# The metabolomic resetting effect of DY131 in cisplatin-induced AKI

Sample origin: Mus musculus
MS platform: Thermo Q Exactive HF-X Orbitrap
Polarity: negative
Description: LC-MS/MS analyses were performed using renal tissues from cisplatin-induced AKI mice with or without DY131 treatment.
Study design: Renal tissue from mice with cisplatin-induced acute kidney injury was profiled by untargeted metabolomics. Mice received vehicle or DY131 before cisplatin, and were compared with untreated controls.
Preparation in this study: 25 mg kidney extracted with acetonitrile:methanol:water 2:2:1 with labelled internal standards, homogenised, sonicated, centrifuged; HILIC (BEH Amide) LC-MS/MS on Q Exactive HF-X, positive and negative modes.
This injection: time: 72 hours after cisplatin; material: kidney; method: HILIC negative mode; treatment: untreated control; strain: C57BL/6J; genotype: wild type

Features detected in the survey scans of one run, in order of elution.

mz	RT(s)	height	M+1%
275.088	483	2.3e5	-
325.081	483	2.0e5	-
292.947	483	1.1e5	-
281.031	483	8.7e4	-
259.970	483	6.4e4	-
214.941	483	5.3e4	-
217.988	483	5.0e4	-
375.046	483	4.7e4	-
102.018	483	4.0e4	-
219.977	483	3.7e4	-
222.014	483	3.6e4	-
125.034	483	3.2e4	-
254.900	484	1.9e5	-
224.979	484	1.0e5	-
289.033	484	6.8e4	-
237.028	484	3.7e4	-
80.962	484	2.9e4	-
232.952	485	1.4e5	-
135.044	485	4.4e4	-
271.022	486	6.3e4	-
337.055	486	3.9e4	-
288.120	487	1.6e5	-
233.957	487	1.6e5	-
303.130	487	7.8e4	-
442.017	487	4.0e4	-
326.988	487	3.8e4	-
308.978	487	3.6e4	-
159.065	487	3.5e4	-
644.145	487	3.3e4	-
266.053	488	9.3e4	-
467.150	488	2.5e4	-
198.917	488	2.4e4	-
290.099	489	5.6e4	-
210.016	489	4.2e4	-
318.094	489	3.1e4	-
274.104	490	6.0e4	-
312.918	490	5.1e4	-
263.967	490	3.3e4	-
324.973	490	2.8e4	-
577.009	491	1.7e5	-
158.992	491	1.3e5	-
306.962	491	1.2e5	-
260.124	491	1.2e5	-
462.065	491	9.7e4	-
337.008	491	6.0e4	-
212.032	491	4.2e4	-
168.989	491	1.8e4	-
292.993	492	7.5e4	-
212.980	492	4.9e4	-
439.017	492	4.0e4	-
334.879	492	3.2e4	-
104.034	492	1.6e4	-
218.946	493	2.0e5	-
441.031	493	1.9e5	-
423.022	493	9.3e4	-
402.995	493	6.1e4	-
236.902	493	5.9e4	-
85.003	493	5.8e4	-
209.029	493	3.4e4	-
293.978	494	2.6e4	-
398.052	495	9.9e4	41
640.140	495	5.9e4	-
368.059	495	5.7e4	-
380.015	495	3.1e4	-
241.059	495	2.3e4	-
293.176	495	2.0e4	-
513.019	495	1.7e4	-
164.070	495	1.7e4	-
245.006	495	1.0e5	-
203.103	495	9.4e4	-
199.169	495	1.4e4	-
400.028	496	5.6e4	-
396.994	496	4.6e4	-
378.012	496	3.4e4	-
390.056	496	2.2e4	-
250.144	496	2.2e4	-
238.012	496	2.2e4	-
202.025	496	1.1e4	-
280.035	497	1.6e5	-
122.984	497	7.3e4	-
146.045	497	4.8e4	-
361.018	498	6.0e4	-
317.182	499	8.6e4	-
259.022	500	2.5e5	-
469.025	500	7.2e4	-
189.003	500	2.6e4	-
164.034	500	2.3e4	-
323.028	500	1.9e4	-
394.978	501	1.3e5	-
402.995	501	5.8e4	-
194.021	501	3.6e4	-
92.024	502	2.5e4	-
150.055	502	2.1e4	-
383.997	503	1.7e5	-
406.542	503	1.2e5	-
324.517	503	6.0e4	-
563.009	503	2.8e4	-
118.040	503	2.3e4	-
160.910	503	1.9e4	-
104.034	503	1.7e4	-
